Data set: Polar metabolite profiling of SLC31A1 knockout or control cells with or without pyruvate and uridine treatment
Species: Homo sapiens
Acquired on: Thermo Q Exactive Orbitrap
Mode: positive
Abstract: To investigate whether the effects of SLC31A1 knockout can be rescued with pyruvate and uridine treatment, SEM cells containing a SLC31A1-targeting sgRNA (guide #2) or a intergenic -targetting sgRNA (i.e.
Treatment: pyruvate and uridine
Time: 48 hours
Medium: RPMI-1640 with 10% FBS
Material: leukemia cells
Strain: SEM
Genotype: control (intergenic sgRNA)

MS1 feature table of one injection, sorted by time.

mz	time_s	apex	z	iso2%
147.076	455	4.0e4	-	-
261.108	457	1.3e5	-	-
302.086	457	1.2e5	-	-
344.096	457	1.0e5	-	-
369.077	457	4.9e4	-	-
236.014	458	1.2e5	-	-
385.073	458	9.4e4	-	-
212.055	458	8.6e4	-	-
510.144	458	6.5e4	-	-
420.317	458	6.0e4	-	-
195.038	458	5.4e4	-	-
218.113	458	4.9e4	-	-
362.043	458	3.9e4	-	-
144.102	460	6.8e4	-	-
466.153	460	5.8e4	-	-
313.142	460	4.7e4	-	-
121.063	460	4.5e4	-	-
318.128	461	1.7e5	-	-
285.071	461	1.4e5	-	-
367.016	461	9.3e4	-	-
448.118	461	9.1e4	-	-
221.085	461	6.2e4	-	-
158.045	461	5.4e4	-	-
360.139	461	4.2e4	-	-
447.111	463	1.1e5	-	-
346.086	463	8.7e4	-	-
120.070	463	5.9e4	-	-
512.160	463	5.8e4	-	-
445.976	463	5.2e4	-	-
443.078	463	4.7e4	-	-
348.100	463	4.7e4	-	-
338.097	463	4.4e4	-	-
173.092	464	3.5e5	-	-
246.097	464	2.8e5	-	-
391.086	464	2.3e5	-	-
292.083	466	9.4e4	-	-
209.003	466	6.2e4	-	-
361.074	466	4.8e4	-	-
168.077	467	2.3e5	-	-
130.159	469	2.4e5	-	-
205.191	469	1.6e5	-	-
253.111	469	8.4e4	-	-
256.045	469	7.4e4	-	-
359.038	470	2.7e5	-	-
403.096	470	2.5e5	-	-
213.123	470	1.5e5	-	-
415.097	470	8.7e4	-	-
370.132	470	8.6e4	-	-
306.074	470	7.9e4	-	-
230.085	470	5.5e4	-	-
243.097	472	1.8e5	-	-
244.129	472	1.2e5	-	-
217.070	472	9.2e4	-	-
434.078	472	8.9e4	-	-
121.040	472	7.8e4	-	-
287.087	472	7.3e4	-	-
273.119	472	6.7e4	-	-
394.104	472	5.6e4	-	-
384.112	472	5.0e4	-	-
172.060	473	3.2e5	-	-
196.060	473	2.2e5	-	-
163.071	473	2.1e5	-	-
221.065	473	1.6e5	-	-
151.029	473	1.4e5	-	-
294.117	473	9.6e4	-	-
158.092	473	7.7e4	-	-
175.071	473	7.6e4	-	-
327.007	473	7.2e4	-	-
386.118	473	5.9e4	-	-
433.329	473	5.7e4	-	-
216.050	475	4.0e5	-	-
385.127	475	3.8e5	1	-
149.027	475	3.5e5	-	-
331.043	475	2.2e5	-	-
160.024	475	1.8e5	-	-
500.104	475	1.8e5	-	-
326.088	475	1.7e5	-	-
178.123	475	1.4e5	-	-
349.086	475	1.3e5	-	-
334.112	475	1.3e5	-	-
264.107	475	1.3e5	-	-
374.106	475	9.4e4	-	-
171.040	475	9.1e4	-	-
308.096	475	6.6e4	-	-
348.127	475	5.7e4	-	-
347.107	475	5.6e4	-	-
376.133	476	1.7e5	-	-
191.978	476	1.6e5	-	-
333.059	476	1.1e5	-	-
182.165	476	1.1e5	-	-
159.185	476	6.1e4	-	-
298.093	478	4.1e5	-	-
271.092	478	2.7e5	-	-
112.039	478	1.7e5	-	-
192.064	478	1.3e5	-	-
302.052	478	1.1e5	-	-
332.060	478	9.7e4	-	-
329.085	478	9.4e4	-	-
144.138	478	8.7e4	-	-
154.044	478	8.3e4	-	-
